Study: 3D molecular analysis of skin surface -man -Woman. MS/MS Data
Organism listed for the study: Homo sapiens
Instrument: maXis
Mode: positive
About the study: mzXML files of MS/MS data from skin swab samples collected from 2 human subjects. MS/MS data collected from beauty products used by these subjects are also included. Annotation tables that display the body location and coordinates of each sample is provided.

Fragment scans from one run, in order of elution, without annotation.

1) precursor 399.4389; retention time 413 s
111.075/49%
134.992/20%
142.052/14%
198.169/40%
207.139/33%
210.160/42%
229.187/44%
244.135/51%
271.855/15%
294.800/27%
309.275/23%
311.062/46%
311.307/100%
311.729/25%
312.298/61%
314.998/48%
315.980/32%
327.141/32%
332.954/57%
353.653/46%
355.861/14%
357.270/37%
361.184/19%
381.913/18%
397.118/24%
397.269/46%
397.309/40%
399.434/40%

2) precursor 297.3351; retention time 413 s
119.085/45%
153.129/66%
160.134/80%
172.169/62%
178.881/73%
181.155/64%
186.984/69%
191.021/70%
208.100/28%
209.996/70%
241.095/56%
257.253/72%
258.253/42%
281.049/80%
281.212/100%
295.224/56%
295.723/42%

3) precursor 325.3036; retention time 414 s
105.143/58%
116.025/24%
166.938/19%
173.071/34%
186.916/45%
194.966/45%
199.184/35%
233.186/44%
238.129/33%
243.968/38%
262.785/24%
265.151/49%
267.157/31%
267.185/46%
267.255/35%
269.135/100%
285.140/39%
285.273/57%
286.145/38%
287.288/28%
321.137/30%
322.158/22%
323.192/65%
323.273/45%

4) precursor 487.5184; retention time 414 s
146.088/43%
189.928/25%
217.956/49%
231.134/43%
246.795/27%
246.917/48%
255.243/39%
284.002/40%
303.143/38%
323.187/26%
351.251/48%
352.326/32%
386.875/34%
393.048/33%
395.019/28%
396.924/29%
397.047/31%
397.932/43%
399.151/36%
400.368/28%
404.784/31%
410.352/34%
419.920/52%
422.255/47%
443.198/29%
444.762/45%
449.179/33%
453.300/67%
453.347/40%
453.716/36%
467.363/37%
468.327/43%
484.413/24%
485.254/32%
485.300/100%
485.390/32%

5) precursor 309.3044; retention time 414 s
175.032/87%
212.129/94%
236.134/90%
263.136/67%
267.186/85%
289.190/56%
292.263/100%
307.182/69%

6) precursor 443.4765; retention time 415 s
144.888/56%
189.055/60%
208.922/80%
310.276/94%
310.311/98%
315.171/70%
352.846/54%
376.975/78%
379.161/58%
400.990/84%
419.170/92%
425.283/78%
425.742/64%
426.336/68%
440.801/100%
441.240/76%
441.366/76%

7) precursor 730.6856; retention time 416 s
124.076/61%
135.003/91%
221.158/58%
268.150/67%
284.265/58%
300.930/58%
304.187/72%
311.304/59%
331.127/66%
358.798/64%
375.200/61%
385.163/66%
385.914/86%
441.278/66%
448.004/84%
462.014/72%
468.373/73%
473.301/64%
517.046/73%
577.228/58%
587.367/62%
596.859/61%
641.372/100%
658.349/72%
661.452/70%
665.932/75%
671.062/62%
671.170/62%
691.472/61%
715.953/64%
721.431/81%
727.038/67%
727.445/61%
727.454/59%
728.426/69%
728.954/59%

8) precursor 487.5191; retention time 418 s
136.920/81%
162.987/64%
190.870/62%
223.065/71%
224.065/10%
228.014/71%
232.734/100%
255.199/69%
261.117/62%
270.970/79%
308.286/91%
351.976/53%
353.684/60%
361.166/40%
368.089/57%
370.180/45%
379.150/45%
385.183/66%
388.310/43%
389.232/67%
392.793/34%
393.953/50%
425.345/47%
444.322/62%
478.532/72%
484.252/50%
485.287/79%
485.334/50%
485.803/64%
487.519/28%

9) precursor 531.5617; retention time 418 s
133.100/77%
156.103/100%
159.026/70%
184.943/68%
219.130/62%
228.970/55%
239.913/63%
241.145/57%
248.013/63%
248.141/83%
249.051/57%
255.231/57%
283.171/58%
292.128/60%
297.866/55%
308.188/83%
326.973/65%
333.201/62%
367.906/53%
379.154/50%
386.180/72%
415.175/55%
430.048/83%
450.974/55%
461.322/48%
471.220/83%
486.926/72%
490.851/70%
491.331/58%
497.317/93%
499.507/77%
514.959/58%
515.383/60%
528.452/55%
529.288/62%
529.366/80%

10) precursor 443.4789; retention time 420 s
77.934/48%
97.095/72%
103.992/71%
128.035/61%
135.003/100%
136.913/56%
149.123/71%
163.071/77%
166.050/49%
255.225/66%
255.247/69%
257.742/54%
265.155/64%
281.239/38%
303.137/59%
332.907/64%
341.235/52%
346.783/59%
351.196/92%
375.131/41%
377.204/33%
381.290/61%
384.044/62%
386.180/33%
405.113/80%
410.280/34%
416.173/87%
425.369/72%
440.881/80%
441.182/52%
441.239/52%
441.269/89%
441.329/79%
441.387/49%
441.772/75%

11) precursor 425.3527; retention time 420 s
84.990/50%
226.945/55%
256.017/45%
288.919/51%
295.183/58%
296.151/70%
312.281/51%
319.041/46%
341.810/50%
355.291/64%
363.173/50%
366.221/50%
385.178/100%
386.180/54%
421.255/42%
422.330/51%
423.238/46%
423.766/77%

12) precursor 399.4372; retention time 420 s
98.866/23%
109.108/23%
115.031/18%
133.898/19%
197.190/26%
204.175/18%
235.963/24%
253.137/20%
264.239/16%
264.951/28%
267.985/21%
282.967/16%
296.710/22%
301.770/23%
306.040/22%
311.133/25%
311.295/100%
312.295/24%
313.298/23%
320.881/19%
323.041/16%
339.280/19%
347.199/21%
347.666/21%
351.431/23%
358.173/17%
365.098/26%
365.193/26%
380.251/26%
387.385/20%
397.218/18%
397.262/17%
397.742/27%

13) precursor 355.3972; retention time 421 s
97.044/38%
142.938/59%
144.834/63%
206.078/33%
209.120/54%
217.149/29%
238.052/37%
254.040/64%
270.005/44%
295.281/53%
296.254/18%
299.055/21%
313.290/49%
330.906/51%
331.302/99%
332.299/100%
349.304/64%
353.301/59%

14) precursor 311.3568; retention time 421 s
133.064/11%
134.998/79%
173.944/100%
207.111/87%
216.013/100%
221.153/98%
239.051/85%
255.123/66%
259.865/64%
303.202/85%
309.233/96%
309.832/64%

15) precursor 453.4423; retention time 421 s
116.032/41%
122.056/60%
129.969/37%
135.006/56%
232.947/28%
267.828/31%
280.986/30%
291.193/38%
304.972/29%
315.189/53%
325.277/27%
337.304/27%
338.039/30%
338.167/37%
346.828/34%
363.966/41%
367.188/43%
369.285/39%
376.346/22%
379.181/46%
385.183/47%
395.899/26%
398.742/33%
407.966/26%
410.002/37%
413.001/47%
421.733/41%
433.323/20%
435.504/37%
442.797/100%
450.993/57%
451.287/36%

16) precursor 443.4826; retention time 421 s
105.064/67%
134.999/100%
137.174/57%
193.189/52%
232.134/76%
242.947/60%
247.017/86%
256.874/74%
277.939/67%
286.995/81%
331.040/90%
336.939/52%
343.973/57%
350.175/62%
350.693/76%
350.998/84%
359.021/64%
365.943/88%
377.258/59%
379.173/48%
398.417/62%
402.235/47%
409.201/67%
413.345/62%
428.276/57%
441.308/72%
441.487/76%
441.814/60%

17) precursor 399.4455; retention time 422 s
95.084/29%
97.099/28%
109.102/29%
125.133/25%
133.960/18%
249.098/24%
257.860/29%
277.982/16%
283.851/33%
289.234/18%
296.315/28%
302.216/23%
305.027/23%
307.678/22%
308.936/16%
311.062/18%
311.293/100%
312.306/67%
315.000/25%
319.336/22%
328.814/33%
332.145/16%
357.153/34%
360.848/21%
363.359/20%
365.193/23%
374.030/22%
374.222/24%
384.336/20%
387.798/25%
397.202/28%
397.329/18%
397.754/36%

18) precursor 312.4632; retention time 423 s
107.972/10%
134.994/42%
155.954/47%
161.087/72%
223.053/88%
227.029/47%
239.230/68%
251.162/90%
254.170/77%
265.236/78%
298.918/10%
301.155/83%
301.790/100%
309.692/57%
310.235/53%

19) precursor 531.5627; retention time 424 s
95.084/73%
117.065/44%
132.963/65%
134.999/56%
145.099/71%
149.016/100%
175.108/73%
223.035/73%
227.116/55%
244.045/50%
260.166/56%
313.168/65%
313.982/65%
330.917/74%
343.224/52%
365.706/47%
381.288/47%
411.336/56%
438.832/42%
439.057/90%
439.157/47%
441.144/60%
445.262/50%
451.315/50%
456.539/76%
461.176/48%
465.176/44%
468.357/48%
470.215/48%
470.250/71%
477.253/65%
497.285/52%
511.361/52%
516.978/89%
529.280/61%
529.317/71%

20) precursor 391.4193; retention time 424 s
149.020/84%
151.100/53%
176.943/100%
210.969/78%
224.995/55%
226.265/51%
226.753/59%
256.262/59%
271.216/59%
297.938/31%
321.173/90%
348.988/65%
353.171/67%
389.118/49%
389.188/80%

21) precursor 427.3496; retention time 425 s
142.939/68%
155.110/53%
188.104/100%
217.160/63%
217.272/51%
233.168/54%
235.841/76%
236.767/75%
269.900/57%
288.933/71%
292.903/54%
295.196/57%
311.290/47%
311.304/46%
315.005/49%
339.071/50%
341.133/34%
342.167/72%
357.010/38%
365.208/69%
367.024/56%
367.150/51%
367.951/25%
371.156/34%
378.991/29%
381.268/54%
385.171/34%
386.175/46%
398.388/35%
405.469/62%
410.445/54%
412.329/49%
421.177/24%
424.261/54%
425.278/66%
427.354/51%

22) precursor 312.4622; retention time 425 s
111.077/77%
113.127/38%
157.064/85%
206.258/87%
221.043/85%
234.087/47%
239.079/96%
267.138/100%
275.942/60%
279.227/100%
279.307/60%

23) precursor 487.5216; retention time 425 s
177.078/43%
217.900/52%
255.050/45%
283.208/44%
321.019/34%
353.934/41%
354.058/43%
360.765/33%
376.975/38%
381.400/42%
383.163/43%
387.804/19%
394.960/34%
421.005/39%
422.407/22%
424.249/41%
427.199/100%
427.242/45%
428.203/45%
450.809/76%
469.327/26%
471.260/24%
473.357/38%
484.347/41%
484.461/24%
485.364/39%
485.783/53%
486.013/30%

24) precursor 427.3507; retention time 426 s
119.872/31%
122.014/69%
133.976/90%
148.826/92%
163.195/56%
237.797/100%
257.196/88%
308.285/67%
311.304/90%
335.967/73%
339.962/71%
342.207/85%
345.820/75%
359.021/77%
385.179/71%
385.218/85%
387.185/77%
425.225/65%
425.287/96%
425.352/75%

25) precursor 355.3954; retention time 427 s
95.026/72%
96.946/62%
104.929/78%
158.046/76%
260.176/100%
267.981/72%
269.962/42%
285.170/72%
286.893/68%
295.283/98%
296.285/86%
313.291/68%
314.296/80%
315.100/44%
318.994/26%
331.295/88%
332.210/82%
333.296/62%
338.335/20%
350.774/86%
352.095/22%
353.186/52%
353.268/92%
353.309/94%

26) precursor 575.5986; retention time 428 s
147.083/89%
190.120/70%
240.814/80%
282.217/70%
287.052/82%
314.999/84%
315.129/80%
353.017/77%
371.321/77%
387.455/80%
395.304/100%
398.361/77%
441.219/77%
447.785/91%
465.026/70%
486.381/98%
489.198/70%
503.151/86%
511.334/75%
536.100/57%
536.888/91%
560.428/70%
572.481/70%
572.767/59%
572.890/52%
573.342/61%
573.391/86%

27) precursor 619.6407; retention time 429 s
78.051/64%
158.960/38%
189.109/95%
234.925/62%
260.924/78%
274.179/57%
280.019/62%
295.200/50%
306.022/53%
311.291/84%
327.120/83%
333.209/76%
339.184/91%
357.138/95%
359.032/60%
365.139/45%
453.173/67%
457.330/100%
471.765/60%
473.513/62%
482.890/55%
497.117/50%
505.331/81%
529.239/48%
529.783/93%
540.795/74%
551.126/48%
563.372/64%
574.849/50%
575.871/47%
601.379/45%
616.406/88%
616.467/72%
617.391/69%
617.426/62%
617.510/38%

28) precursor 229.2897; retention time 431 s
118.948/73%
128.948/61%
130.994/57%
131.065/34%
137.162/62%
141.084/82%
145.935/79%
149.132/86%
156.980/79%
158.106/82%
164.944/100%
173.147/84%
184.091/62%
186.106/71%
188.986/71%
191.030/59%
201.141/64%
227.152/68%

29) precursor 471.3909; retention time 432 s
110.098/64%
142.946/58%
195.118/63%
214.108/49%
243.282/49%
276.984/52%
298.244/40%
323.256/52%
356.432/47%
388.973/42%
406.954/40%
451.215/52%
460.229/67%
468.397/56%
469.284/38%
469.317/100%
469.392/49%
469.483/18%

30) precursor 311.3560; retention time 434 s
162.840/70%
175.032/72%
181.081/80%
184.884/87%
192.176/69%
196.068/63%
210.137/59%
251.118/63%
270.996/100%
303.719/54%
309.174/46%
309.223/46%

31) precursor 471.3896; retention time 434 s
142.934/73%
191.102/83%
203.184/96%
209.034/67%
225.874/46%
267.047/98%
281.269/52%
306.304/62%
311.305/46%
321.212/33%
325.937/98%
329.222/60%
339.940/96%
359.033/89%
362.934/87%
367.276/62%
386.904/79%
415.946/79%
432.217/77%
433.173/100%
434.247/85%
436.219/23%
443.932/73%
444.167/13%
453.310/77%
455.855/83%
468.207/38%
469.306/65%
469.375/62%
469.439/58%
471.390/60%

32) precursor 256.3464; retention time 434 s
187.902/100%
208.565/80%
223.044/78%

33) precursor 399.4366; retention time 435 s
254.853/95%
259.041/60%
274.199/58%
283.020/100%
283.265/69%
292.716/56%
293.210/84%
298.144/80%
301.721/51%
306.977/67%
310.305/73%
311.299/75%
321.176/62%
322.976/33%
340.983/62%
341.188/60%
352.872/42%
379.995/44%
380.398/58%
380.988/84%
381.354/69%
384.352/18%
397.214/78%
397.261/20%
397.297/51%

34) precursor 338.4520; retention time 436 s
82.941/51%
101.940/62%
111.081/75%
112.989/69%
143.024/76%
166.861/64%
171.022/49%
181.193/24%
182.906/76%
197.181/73%
200.039/80%
226.214/55%
228.771/62%
233.226/49%
263.999/71%
267.106/73%
268.258/58%
277.929/53%
303.005/87%
303.302/87%
307.095/27%
317.206/47%
321.317/60%
322.998/24%
323.194/25%
336.287/100%
336.318/11%

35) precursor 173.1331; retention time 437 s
87.878/45%
108.948/88%
125.064/67%
125.095/88%
130.010/59%
130.981/100%
131.060/70%
143.086/68%
153.953/20%

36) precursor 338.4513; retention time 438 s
112.115/47%
137.125/53%
155.004/42%
156.173/56%
183.908/32%
187.962/6%
191.181/39%
202.985/46%
209.221/38%
212.202/38%
219.215/32%
222.225/14%
228.931/43%
231.137/31%
245.091/57%
256.944/31%
269.898/42%
270.977/43%
277.949/49%
280.112/30%
282.265/46%
293.207/35%
304.302/41%
321.309/100%
336.292/48%

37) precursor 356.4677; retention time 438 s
89.125/9%
95.082/8%
101.956/7%
111.077/7%
129.068/8%
133.066/8%
184.170/7%
186.979/7%
199.193/8%
203.993/8%
204.018/8%
249.962/9%
259.217/7%
265.246/8%
268.274/9%
283.238/7%
295.282/7%
298.123/8%
299.334/6%
303.168/8%
303.206/9%
303.299/7%
304.308/8%
311.322/6%
314.299/7%
321.312/22%
322.308/16%
323.334/6%
331.299/7%
331.322/8%
333.307/10%
338.342/100%
339.345/47%
346.228/11%
354.268/8%
354.320/7%

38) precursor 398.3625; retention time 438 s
80.868/74%
149.022/98%
150.028/80%
157.094/70%
162.135/87%
198.051/59%
220.930/43%
225.076/52%
238.089/72%
240.098/63%
252.059/44%
262.927/85%
266.095/50%
267.089/69%
289.122/46%
291.281/59%
302.212/100%
311.280/80%
312.295/67%
315.157/52%
320.702/63%
321.120/80%
330.096/98%
338.339/54%
344.257/57%
354.938/57%
357.199/80%
363.199/72%
369.216/43%
369.311/76%
385.918/50%
395.376/61%
396.310/80%
396.370/74%

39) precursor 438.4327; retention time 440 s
84.961/72%
102.065/88%
135.000/70%
217.202/77%
221.137/69%
249.107/53%
265.145/69%
292.155/86%
300.923/53%
314.991/61%
315.726/89%
340.707/78%
344.929/66%
350.849/50%
367.199/55%
373.187/58%
381.284/67%
391.346/52%
397.200/100%
421.254/59%
423.315/78%
427.294/58%
427.802/77%
430.919/55%
434.810/66%
435.263/70%
435.790/69%
436.139/50%

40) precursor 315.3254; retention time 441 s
91.915/75%
135.001/78%
178.232/76%
179.003/82%
184.885/100%
189.033/75%
216.165/85%
257.250/58%
257.978/67%
266.754/44%
296.254/44%
308.020/33%
313.199/51%
313.277/55%
313.363/80%
